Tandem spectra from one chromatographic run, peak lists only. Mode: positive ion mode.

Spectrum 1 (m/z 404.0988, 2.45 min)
m/z (Th);I
131.0009;7.2
163.0737;7.2
212.0319;6.3
227.1648;6.6
228.0691;100.0
228.1033;13.2
229.0682;11.6
265.0110;8.8
270.9402;6.6
276.9275;9.4
278.8564;6.6
287.9715;6.6
291.0849;6.0
300.0475;6.9
322.1195;7.9
345.9354;7.6
347.2166;13.5
359.0684;11.0
379.0233;5.0
381.0658;5.0
391.2064;6.0
404.0956;11.0

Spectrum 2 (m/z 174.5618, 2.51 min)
m/z (Th);I
97.0034;4.4
111.0746;8.4
112.0523;13.0
113.0644;58.0
127.0561;7.0
129.0126;5.0
130.0618;6.8
150.0072;5.7
156.9742;9.9
157.0860;5.0
166.0514;100.0
167.0447;13.8

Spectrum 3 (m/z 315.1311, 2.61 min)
m/z (Th);I
133.0610;4.6
149.0558;100.0
149.1246;7.4
150.0569;16.4
166.0307;4.6
166.9439;5.8
168.0458;4.6
204.9915;4.6
212.9999;4.4
232.9944;5.6

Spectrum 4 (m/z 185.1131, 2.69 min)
m/z (Th);I
84.9530;7.8
103.0523;9.1
105.9294;7.5
124.9869;8.1
128.9442;10.7
131.9711;9.4
139.1072;6.8
163.1158;10.7
181.1290;5.5
185.1127;100.0

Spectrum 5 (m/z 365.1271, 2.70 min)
m/z (Th);I
107.0792;32.9
117.0698;25.6
151.0459;31.7
151.1099;26.8
168.9733;28.1
169.1200;100.0
212.0719;26.8
243.1323;34.1
273.0317;29.3
286.0440;35.4
304.0303;36.6
305.0171;26.8
312.0629;24.4
317.0073;23.2
343.0391;30.5
345.8813;24.4
346.9290;29.3
360.2466;19.5

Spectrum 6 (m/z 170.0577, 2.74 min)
m/z (Th);I
109.0824;5.0
115.0451;12.7
126.9840;5.4
127.9508;4.5
141.0586;4.3
142.0626;8.4
152.9412;6.7
170.0564;100.0

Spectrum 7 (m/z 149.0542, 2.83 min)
m/z (Th);I
105.0271;15.3
106.0337;5.0
114.9957;5.8
119.0305;6.2
149.0564;100.0

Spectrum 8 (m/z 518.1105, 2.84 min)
m/z (Th);I
176.0211;4.5
203.0353;10.5
220.1388;4.0
297.0587;9.4
299.0544;5.4
324.0693;51.0
326.0678;12.4
327.0748;4.3
337.1047;5.2
342.0807;26.0
342.1306;4.2
343.0967;7.3
418.9007;3.3
419.0447;3.3
422.4665;4.6
433.5057;6.9
439.1457;3.6
439.9404;6.7
442.9550;4.2
446.9236;4.0
457.0972;4.0
457.9440;4.6
458.9269;4.0
473.0353;4.2
479.8657;3.9
487.5387;4.0
498.1630;3.4
518.1171;100.0

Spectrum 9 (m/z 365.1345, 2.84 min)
m/z (Th);I
122.0903;3.3
150.0906;8.7
151.0806;2.8
152.0868;18.0
163.0340;2.2
169.1101;2.8
172.0346;2.7
184.0939;9.0
195.0363;2.8
198.0402;8.7
201.0707;3.4
214.0492;9.8
215.0537;3.0
219.0977;2.4
245.0078;2.3
310.0338;3.0
311.9930;3.0
321.0788;2.8
326.9676;3.3
337.1910;2.9
363.3145;2.0
365.1330;100.0

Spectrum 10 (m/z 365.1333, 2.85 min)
m/z (Th);I
137.0628;2.9
150.0886;5.3
152.0862;12.5
153.0871;3.5
154.0934;4.7
163.0722;2.2
169.1031;3.0
174.9908;3.4
184.0919;2.6
185.9724;2.2
199.1042;2.2
243.0631;3.5
243.1009;4.4
286.0654;3.4
305.1390;2.3
306.0633;2.9
313.9770;2.3
323.9702;3.5
365.1367;100.0

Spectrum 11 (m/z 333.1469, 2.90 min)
m/z (Th);I
99.9835;5.5
141.0918;4.8
149.0231;7.6
149.0574;100.0
150.0661;8.1
150.0873;4.6
151.0577;6.2
151.0948;9.9
152.0881;9.2
180.0339;4.6
182.0609;33.9
184.0551;5.1
185.0288;5.3
193.0987;10.4
230.0485;4.6
271.2252;5.5
272.1414;6.9
273.1423;9.9
275.8786;4.8
298.1506;15.2
300.1333;5.8
300.1658;5.3
308.0165;6.9
317.0909;4.8
328.9036;9.4
331.1318;53.9
331.2327;8.1
333.1463;65.4

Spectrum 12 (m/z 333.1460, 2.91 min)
m/z (Th);I
120.0620;4.0
120.0845;5.1
149.0577;49.6
182.0646;13.3
184.0628;4.6
190.0298;5.4
240.0388;5.3
282.9924;4.6
310.9564;4.0
318.1214;4.3
331.1284;100.0
333.1475;61.9

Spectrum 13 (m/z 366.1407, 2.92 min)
m/z (Th);I
99.9830;71.7
151.0964;100.0
161.0929;32.1
188.9586;34.0
193.1158;54.7
205.1236;35.8
222.9397;35.8
248.1700;41.5
265.0647;54.7
278.1882;49.0
284.1452;34.0
292.0089;43.4
296.0800;54.7
302.9332;37.7
311.0685;39.6
313.2141;30.2
324.9506;30.2
331.1978;45.3
334.1083;39.6
334.7067;39.6
363.0629;34.0

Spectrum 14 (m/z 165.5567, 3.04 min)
m/z (Th);I
84.9520;68.7
117.0504;100.0
123.0881;35.8
125.0290;28.4
125.9852;31.3
126.0580;25.4
134.9576;35.8
135.0378;41.8
138.0043;23.9
141.9878;41.8
143.9930;49.2
147.0196;46.3
151.0944;37.3
158.0389;58.2
162.0071;25.4
164.0213;34.3

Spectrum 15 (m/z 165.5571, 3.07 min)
m/z (Th);I
84.9548;100.0
100.0659;28.9
108.0419;25.6
120.9780;17.8
140.9919;22.2
143.9918;28.9
148.0741;36.7
155.0509;31.1
156.9544;24.4
162.0062;25.6
163.0254;22.2

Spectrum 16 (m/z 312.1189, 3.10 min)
m/z (Th);I
115.9555;2.0
149.0570;20.0
150.0961;2.0
159.0695;1.8
164.9254;2.5
169.0898;2.7
169.1286;2.2
192.0739;2.5
192.9180;1.8
193.0139;2.4
195.0963;1.9
208.1016;2.2
229.0604;1.8
230.9006;2.1
251.1303;5.0
253.1436;4.0
253.2164;2.1
267.0788;1.8
277.1497;6.4
282.1152;2.5
292.1935;2.7
293.1737;1.8
294.0906;3.9
295.1451;2.8
308.1075;1.9
310.1446;3.7
310.2036;13.4
312.1190;100.0

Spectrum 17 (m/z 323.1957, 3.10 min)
m/z (Th);I
119.0826;9.3
156.9376;4.5
201.0589;8.3
213.1273;9.8
227.1474;7.3
228.8676;6.5
244.8977;5.8
259.9961;4.3
265.1062;7.5
270.0651;7.8
303.1039;6.5
321.1612;6.5
321.2340;5.5
323.1958;100.0

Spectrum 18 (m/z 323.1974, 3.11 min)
m/z (Th);I
75.0958;5.4
95.0369;3.6
134.9884;4.2
154.9389;3.6
171.0804;4.8
172.0754;4.3
213.1234;4.0
216.9698;4.0
227.1404;8.2
237.1090;2.6
240.9117;3.6
253.1967;4.0
263.1692;2.5
264.0603;5.3
277.1278;4.5
283.0841;4.3
287.2197;10.7
301.0337;4.5
309.9889;4.0
321.1229;5.4
321.1680;4.3
323.1968;100.0

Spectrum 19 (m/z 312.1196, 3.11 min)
m/z (Th);I
85.0237;60.2
105.0358;5.7
107.0433;6.7
149.0449;9.1
149.0619;14.3
157.0440;5.7
183.0130;5.0
190.8472;5.3
194.0903;7.9
194.9927;5.7
201.1245;6.9
203.0637;8.4
208.0956;6.9
251.1290;11.2
252.1260;4.8
254.0664;5.3
257.0954;5.5
271.0961;4.1
273.8978;4.1
277.1461;7.2
278.1564;9.5
293.0458;5.0
293.1696;5.0
310.1426;5.0
310.2015;100.0
312.1205;81.2

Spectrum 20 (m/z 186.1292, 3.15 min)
m/z (Th);I
75.0199;10.3
79.0178;6.3
93.0297;5.1
107.0473;6.0
116.9844;7.6
118.9438;11.2
119.0591;6.0
127.0870;16.6
127.9389;7.3
134.9959;8.8
135.0763;10.3
143.0864;8.5
144.9850;10.3
145.0979;10.3
151.0494;6.0
153.9940;9.1
162.0973;8.2
163.1110;100.0
163.9399;11.8
164.1169;16.6
166.0506;8.5
169.1592;6.6
174.9882;7.9
179.1053;7.9
181.0168;8.8
181.0997;5.1
181.1264;24.8
186.1281;25.7

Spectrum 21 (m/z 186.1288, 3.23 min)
m/z (Th);I
89.0453;9.2
102.9662;7.1
107.0490;6.8
112.9501;6.8
127.0958;27.8
139.0738;5.8
145.1046;6.8
146.9547;6.8
148.9499;5.4
162.9983;6.4
163.1132;100.0
164.1119;15.9
181.1224;17.3

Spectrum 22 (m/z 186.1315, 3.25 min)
m/z (Th);I
89.0410;6.5
93.0359;5.4
116.9855;5.4
127.0902;18.1
143.9890;4.0
145.1006;24.1
146.0975;7.6
146.1188;4.9
161.9431;4.9
161.9973;5.4
163.1124;100.0
164.1136;11.4
165.1072;4.2
181.1242;39.3
181.9462;14.1
182.1274;6.0
186.1293;26.8

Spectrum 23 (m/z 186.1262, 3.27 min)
m/z (Th);I
75.0226;4.4
83.0798;4.3
127.0899;13.6
145.0996;35.7
152.0168;4.3
162.0458;4.3
163.1120;100.0
165.1088;4.0
181.1217;19.4
181.9508;5.6
182.1312;4.6
186.1282;33.2

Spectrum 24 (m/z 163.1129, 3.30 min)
m/z (Th);I
89.0379;11.1
95.0033;15.4
98.0084;16.1
121.0945;11.1
127.0839;16.1
128.0511;24.1
140.0657;42.0
145.1048;19.8
149.0575;48.1
150.0621;22.8
153.0599;17.3
160.0694;15.4
163.1141;100.0

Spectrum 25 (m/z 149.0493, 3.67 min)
m/z (Th);I
105.0301;100.0
127.0162;71.0
140.9497;51.6

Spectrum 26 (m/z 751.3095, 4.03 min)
m/z (Th);I
83.0160;6.1
174.9953;4.2
337.1046;9.0
338.1045;4.4
437.1966;100.0
438.1975;36.1
439.1938;12.3
472.0166;4.2
514.8076;6.7
517.1857;6.3
518.9924;4.8
528.7429;4.8
539.9818;4.4
596.0385;4.8
637.5693;6.1
646.9330;4.6
652.9642;5.8
668.0089;4.2
681.0201;4.8
685.0627;4.2
687.0539;4.4

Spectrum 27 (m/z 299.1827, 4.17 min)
m/z (Th);I
127.0912;5.7
200.0902;9.0
251.1665;5.2
251.8605;3.9
253.1712;12.0
253.9007;5.7
257.1009;4.8
257.2446;5.0
265.1387;5.0
270.0989;6.1
279.1650;6.8
293.0139;6.5
299.1830;100.0

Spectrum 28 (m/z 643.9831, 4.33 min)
m/z (Th);I
232.0031;51.4
258.9583;48.6
323.6881;65.7
339.0049;48.6
378.9568;71.4
417.0869;100.0
454.9364;57.2
476.8145;54.3
478.8992;94.3
505.0002;65.7
511.7508;82.9
518.1099;51.4
520.8856;48.6
525.0081;48.6
551.0515;54.3
572.9956;45.7
583.0482;48.6
585.9226;77.2
593.6138;51.4
605.1085;68.6
610.0413;80.0

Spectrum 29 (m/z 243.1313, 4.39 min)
m/z (Th);I
154.0821;100.0
205.1873;76.2
220.0033;76.2

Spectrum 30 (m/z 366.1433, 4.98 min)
m/z (Th);I
136.9952;9.1
223.0918;8.3
252.8749;9.5
285.0705;7.1
306.9081;7.5
307.2667;11.9
308.7551;6.7
323.1586;9.5
359.8321;10.3
361.1089;9.5
364.1970;7.9
366.1404;100.0

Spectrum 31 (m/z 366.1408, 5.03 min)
m/z (Th);I
111.1103;19.9
243.0926;10.5
244.0920;12.3
251.0766;15.8
260.1727;15.2
347.2320;13.5
347.2679;10.5
351.0102;16.4
353.2603;16.4
364.1969;14.0
366.1422;100.0

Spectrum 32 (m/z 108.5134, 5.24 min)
m/z (Th);I
74.9296;23.1
78.9939;50.0
86.9997;82.0
87.0835;44.9
87.9996;73.1
88.9952;56.4
89.9982;29.5
97.0044;100.0
97.9998;84.6
98.0190;37.2
106.0104;74.4
107.0116;53.9

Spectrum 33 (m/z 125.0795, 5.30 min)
m/z (Th);I
83.0533;23.9
125.0764;100.0

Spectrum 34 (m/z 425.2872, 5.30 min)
m/z (Th);I
91.0437;8.5
172.9922;8.2
237.0352;6.7
251.1169;5.5
260.1748;10.6
275.0757;8.2
311.2937;5.5
365.1423;17.6
425.2891;100.0

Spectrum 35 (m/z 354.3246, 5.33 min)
m/z (Th);I
76.9982;10.1
95.0105;7.8
97.0318;9.1
99.0607;10.8
113.0757;14.4
113.1243;8.2
127.0888;6.9
131.0848;22.5
135.0804;13.1
157.1145;8.2
177.1277;6.9
184.0736;8.8
186.8967;7.2
197.1747;9.1
205.1876;9.1
219.0989;6.9
253.2912;7.5
271.2403;9.1
283.1833;7.5
303.2808;7.5
313.2927;85.6
314.2955;20.6
331.3012;100.0
332.3063;26.8
349.3029;11.4
350.3183;11.8
352.2614;7.2
354.3198;79.4

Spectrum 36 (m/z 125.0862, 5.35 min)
m/z (Th);I
115.9609;73.7
116.9660;42.1
125.0823;100.0

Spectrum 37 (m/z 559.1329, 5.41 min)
m/z (Th);I
80.9397;4.1
167.0278;3.4
171.0993;2.2
189.0244;3.8
195.0679;3.7
207.0268;4.0
223.0682;3.3
224.0578;4.0
230.0277;3.3
242.8506;2.5
283.0530;3.3
287.1616;2.3
297.0342;3.0
316.8470;2.7
321.2083;4.1
337.1089;3.3
338.1063;2.6
342.7775;2.5
351.4354;2.5
373.1020;5.3
379.0792;2.5
419.1376;3.2
439.2423;2.7
498.9626;2.9
505.7637;5.8
548.1292;3.4
556.5867;4.4
559.1306;100.0

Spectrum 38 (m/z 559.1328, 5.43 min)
m/z (Th);I
167.0530;1.1
219.0718;1.1
221.0773;1.1
224.0671;1.8
225.0664;4.1
227.0471;2.0
233.0538;0.7
247.0889;0.9
268.0191;1.1
299.0706;1.7
301.0625;1.5
302.0470;0.8
319.9767;0.9
338.1143;0.9
355.0682;1.5
357.0582;2.6
358.0798;1.1
359.0592;1.0
371.1085;2.3
372.1073;4.6
373.0777;1.2
374.1042;1.6
376.1046;1.4
512.8746;0.9
525.4037;1.0
531.9902;1.0
556.3618;0.8
559.1308;100.0

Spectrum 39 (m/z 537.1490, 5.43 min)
m/z (Th);I
207.0366;11.5
223.0620;32.5
224.0643;8.5
226.0393;8.0
237.1177;6.9
265.0222;5.4
266.9874;6.5
281.0520;15.6
282.0561;6.7
282.0990;6.1
283.0345;5.6
285.0091;15.2
286.9148;6.3
299.0675;25.2
301.0656;9.5
330.9761;6.1
355.0684;100.0
356.0719;12.8
357.0726;12.8
360.0292;8.0
368.2845;5.4
371.1039;38.6
372.1177;13.0
373.0966;23.2
374.0927;6.3
503.9521;5.6
517.2872;6.5
535.2998;5.4

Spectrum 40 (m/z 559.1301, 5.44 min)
m/z (Th);I
162.9028;3.6
177.0538;3.1
184.8880;4.2
217.0195;4.0
225.0661;4.6
251.9666;3.5
271.9048;4.2
286.0018;4.6
295.0751;4.7
300.0588;6.2
301.2137;4.9
302.2353;4.7
319.0768;4.2
359.1064;4.2
365.1436;3.3
375.0970;5.1
431.0954;5.6
435.2422;3.6
476.2104;4.4
518.8464;3.6
522.8452;4.4
559.1317;100.0

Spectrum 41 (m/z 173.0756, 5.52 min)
m/z (Th);I
149.9427;7.1
151.9446;7.1
173.0766;100.0

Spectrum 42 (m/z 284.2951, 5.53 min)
m/z (Th);I
167.1043;2.6
170.9847;6.6
177.1628;5.1
195.0574;3.7
215.8917;2.7
220.8676;3.5
225.2200;4.5
230.8559;6.8
231.8369;2.9
233.9005;8.4
237.1391;3.5
238.8806;5.3
242.8539;2.9
243.8851;15.0
243.9302;3.5
251.9287;8.8
252.9116;3.1
255.0234;3.7
256.8932;5.5
260.9839;3.4
261.8967;20.1
263.8918;4.5
266.2243;5.3
266.9896;6.3
273.9026;2.9
279.9039;8.7
281.8994;7.9
284.2971;100.0

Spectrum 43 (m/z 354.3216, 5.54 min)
m/z (Th);I
75.0189;10.4
76.9997;6.7
78.9936;6.2
85.0926;5.0
97.0948;5.5
99.0611;7.8
107.0459;4.3
111.1160;5.0
113.0214;5.0
113.0734;5.2
127.0887;5.7
131.0832;17.8
145.0924;7.6
157.1062;5.0
191.1779;5.5
199.0208;4.0
260.8467;6.2
314.2908;5.2
331.3042;100.0
332.3082;12.6
333.3015;6.9
339.2473;5.9
349.3093;11.2
350.2352;5.0
352.1863;5.2
354.3193;43.0

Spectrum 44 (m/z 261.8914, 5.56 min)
m/z (Th);I
165.0149;100.0

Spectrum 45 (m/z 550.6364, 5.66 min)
m/z (Th);I
89.0540;42.4
190.8995;33.9
209.8710;37.3
233.9032;44.1
244.8524;27.1
269.3050;45.8
298.3524;100.0
319.2566;30.5
334.0877;30.5
337.0895;37.3
342.1188;44.1
361.2197;39.0
385.9458;27.1
445.1560;35.6
446.8780;35.6
465.2951;55.9
485.1568;32.2
507.9952;27.1
528.0220;33.9
531.3828;47.4
539.0126;32.2
547.4487;28.8
548.0513;59.3
549.0223;28.8

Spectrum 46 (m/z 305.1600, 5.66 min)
m/z (Th);I
121.0954;6.1
180.0969;5.3
184.9770;5.3
222.8917;4.5
237.8902;9.2
244.1722;6.1
261.8902;6.1
264.8814;7.8
280.9032;12.0
283.9012;5.6
287.1005;6.4
290.1202;5.3
303.1182;7.0
305.1580;100.0

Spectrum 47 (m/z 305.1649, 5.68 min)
m/z (Th);I
151.0834;51.5
158.0920;100.0
164.1189;63.6
201.1149;51.5
213.9628;60.6
236.9061;63.6
244.8913;78.8
261.0441;57.6
280.9015;48.5
282.8238;57.6
289.1373;66.7
299.8884;60.6
303.1456;78.8
303.2234;60.6

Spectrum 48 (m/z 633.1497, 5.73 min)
m/z (Th);I
162.8925;1.6
224.0589;4.3
225.0410;2.0
225.0605;2.2
226.0652;1.6
283.0450;2.3
285.0058;2.6
286.9957;1.7
288.0489;1.7
298.0881;3.2
300.0579;2.2
319.2210;2.4
338.9374;2.5
356.0771;3.7
357.0667;10.2
358.0647;2.5
359.0326;2.6
359.0723;2.2
371.1070;7.4
372.1036;3.3
373.0900;4.6
376.1533;1.9
391.3152;1.8
447.1271;2.7
475.1831;2.2
558.5091;1.8
584.4854;1.9
633.1489;100.0

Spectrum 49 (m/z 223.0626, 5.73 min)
m/z (Th);I
82.9432;17.7
139.1204;8.6
155.9737;10.7
156.9815;18.7
159.9295;12.3
161.9624;9.6
169.0321;13.9
177.9537;11.8
180.9644;13.4
190.9881;15.5
200.9583;11.2
207.0244;29.4
208.0320;16.6
209.0025;8.6
209.0234;18.7
223.0625;100.0

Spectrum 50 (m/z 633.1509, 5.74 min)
m/z (Th);I
223.0661;4.8
224.0720;2.9
225.0450;2.9
287.0056;1.4
299.0612;1.9
299.0958;1.6
302.0715;1.7
327.1223;1.6
355.0689;2.6
356.0704;2.5
357.0693;3.0
358.0656;1.5
361.0328;2.7
371.0534;1.4
371.1034;5.0
372.1043;3.1
372.1299;2.2
373.1013;8.6
373.1442;2.0
374.0961;1.5
375.0908;1.3
375.1555;1.4
431.0896;2.7
432.0917;1.9
446.1273;1.5
447.1173;3.2
448.1270;2.3
633.1504;100.0

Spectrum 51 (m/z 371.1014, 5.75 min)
m/z (Th);I
92.0558;9.3
95.0119;6.7
119.0384;7.7
141.0839;5.8
195.1067;8.7
209.9377;8.0
266.9973;28.9
269.0015;5.1
278.9690;9.3
285.0095;39.1
286.0012;7.4
287.0000;6.7
301.0610;6.1
303.0170;5.1
304.0272;10.9
310.3247;9.3
313.2988;7.7
332.2889;7.7
355.0719;100.0
355.2887;5.1
356.0739;19.6
369.2981;15.1
369.4221;9.0
371.1012;11.9

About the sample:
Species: Homo sapiens
Instrument: maXis
Material: urine
Clinical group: healthy
Dataset: DrugMetabolism
